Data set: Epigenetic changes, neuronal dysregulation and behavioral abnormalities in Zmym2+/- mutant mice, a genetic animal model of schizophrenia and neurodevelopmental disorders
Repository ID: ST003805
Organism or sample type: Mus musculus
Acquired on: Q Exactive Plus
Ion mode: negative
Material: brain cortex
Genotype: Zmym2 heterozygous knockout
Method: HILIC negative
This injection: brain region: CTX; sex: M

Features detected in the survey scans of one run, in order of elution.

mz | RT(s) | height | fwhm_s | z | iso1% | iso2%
281.704 | 189 | 7.6e5 | 4 | - | - | -
422.099 | 189 | 6.2e5 | 7 | - | - | -
70.313 | 189 | 4.4e5 | 4 | - | - | -
461.254 | 189 | 4.3e5 | 3 | - | - | -
424.099 | 189 | 4.1e5 | 6 | - | - | -
72.984 | 189 | 2.6e5 | 2 | - | - | -
242.080 | 189 | 4.8e5 | 8 | - | - | -
281.713 | 189 | 2.6e5 | 5 | - | - | -
281.552 | 189 | 2.0e5 | 3 | - | - | -
288.083 | 189 | 1.1e6 | 8 | - | - | -
277.218 | 190 | 1.4e6 | 4 | - | - | -
135.025 | 190 | 6.7e5 | 3 | - | - | -
302.221 | 190 | 5.2e5 | 4 | - | - | -
100.040 | 190 | 4.8e5 | 5 | - | - | -
364.255 | 190 | 3.1e5 | 3 | - | - | -
280.945 | 190 | 1.6e5 | 3 | - | - | -
451.090 | 190 | 1.6e5 | 4 | - | - | -
183.018 | 190 | 3.1e5 | 3 | - | - | -
175.039 | 190 | 2.3e5 | 4 | - | - | -
306.065 | 190 | 2.0e5 | 2 | - | - | -
251.202 | 190 | 3.8e5 | 4 | - | - | -
338.240 | 191 | 2.2e5 | 2 | - | - | -
361.237 | 191 | 1.8e5 | 2 | - | - | -
446.104 | 191 | 1.7e5 | 4 | - | - | -
267.233 | 191 | 1.1e6 | 4 | 1 | 22 | -
278.221 | 191 | 2.9e5 | 3 | - | - | -
351.221 | 191 | 2.3e5 | 3 | - | - | -
174.089 | 191 | 2.2e5 | 4 | - | - | -
255.838 | 191 | 1.8e5 | 3 | - | - | -
248.981 | 191 | 1.6e5 | 2 | - | - | -
124.995 | 191 | 1.4e5 | 8 | - | - | -
254.971 | 191 | 1.3e5 | 3 | - | - | -
249.186 | 191 | 3.5e5 | 3 | - | - | -
284.224 | 191 | 1.9e5 | 3 | - | - | -
255.634 | 191 | 1.8e5 | 3 | - | - | -
255.497 | 191 | 1.5e5 | 3 | - | - | -
93.022 | 191 | 1.4e5 | 3 | - | - | -
254.245 | 191 | 1.3e5 | 2 | - | - | -
337.237 | 192 | 1.1e6 | 3 | - | - | -
254.837 | 192 | 9.1e5 | 4 | - | - | -
220.009 | 192 | 8.6e5 | 8 | - | - | -
255.626 | 192 | 6.9e5 | 4 | 1 | 20 | -
342.266 | 192 | 1.7e5 | 3 | - | - | -
289.086 | 192 | 1.6e5 | 3 | - | - | -
239.077 | 192 | 1.5e5 | 3 | - | - | -
451.073 | 192 | 1.6e5 | 4 | - | - | -
73.121 | 192 | 1.5e5 | 3 | - | - | -
172.954 | 192 | 1.5e5 | 1 | - | - | -
76.970 | 192 | 7.1e5 | 5 | - | - | -
439.091 | 192 | 1.5e5 | 3 | - | - | -
343.228 | 192 | 7.3e5 | 4 | - | - | -
309.171 | 192 | 2.9e5 | 6 | - | - | -
127.051 | 193 | 6.1e5 | 3 | - | - | -
137.038 | 193 | 2.7e5 | 6 | - | - | -
215.040 | 193 | 1.7e5 | 3 | - | - | -
122.976 | 193 | 3.3e5 | 4 | - | - | -
133.016 | 193 | 1.5e5 | 4 | - | - | -
231.045 | 193 | 1.5e5 | 3 | - | - | -
107.036 | 193 | 1.3e5 | 2 | - | - | -
135.040 | 193 | 3.2e5 | 3 | - | - | -
135.016 | 193 | 2.2e5 | 4 | - | - | -
322.093 | 193 | 2.1e5 | 3 | - | - | -
208.069 | 193 | 1.4e5 | 10 | - | - | -
239.040 | 193 | 1.3e5 | 7 | - | - | -
135.027 | 193 | 1.5e6 | 3 | - | - | -
97.988 | 193 | 1.1e6 | 2 | - | - | -
241.218 | 193 | 1.0e6 | 4 | 1 | 16 | -
154.062 | 193 | 9.7e5 | 9 | - | - | -
363.074 | 193 | 3.8e5 | 4 | - | - | -
249.977 | 193 | 2.9e5 | 27 | - | - | -
72.009 | 193 | 2.6e5 | 3 | - | - | -
212.004 | 193 | 2.1e5 | 4 | - | - | -
228.161 | 193 | 1.3e5 | 3 | - | - | -
127.051 | 194 | 7.9e5 | 1 | - | - | -
140.018 | 194 | 6.7e5 | 28 | - | - | -
391.069 | 194 | 1.4e5 | 3 | - | - | -
79.957 | 194 | 1.3e5 | 3 | - | - | -
163.868 | 194 | 1.3e5 | 4 | - | - | -
362.078 | 194 | 1.2e5 | 4 | - | - | -
225.186 | 194 | 2.8e5 | 4 | - | - | -
246.075 | 194 | 1.5e5 | 5 | - | - | -
157.013 | 195 | 1.5e5 | 5 | - | - | -
173.093 | 195 | 1.2e6 | 3 | - | - | -
135.027 | 195 | 9.6e5 | 1 | - | - | -
285.072 | 195 | 1.7e5 | 5 | - | - | -
110.976 | 195 | 1.1e6 | 4 | - | - | -
135.037 | 195 | 7.2e5 | 2 | - | - | -
192.990 | 195 | 2.4e5 | 8 | - | - | -
123.057 | 195 | 1.3e5 | 31 | - | - | -
97.988 | 196 | 1.0e6 | 2 | - | - | -
217.035 | 196 | 3.5e5 | 5 | - | - | -
90.986 | 196 | 2.1e5 | 21 | - | - | -
94.981 | 196 | 6.5e5 | 5 | - | - | -
130.051 | 196 | 2.4e5 | 2 | - | - | -
169.963 | 196 | 1.9e5 | 17 | - | - | -
127.051 | 197 | 1.3e6 | 5 | - | - | -
73.029 | 197 | 2.8e5 | 10 | - | - | -
236.106 | 197 | 5.7e5 | 5 | 1 | 18 | -
297.244 | 197 | 2.8e5 | 5 | 1 | 28 | -
299.260 | 197 | 2.1e5 | 5 | - | - | -
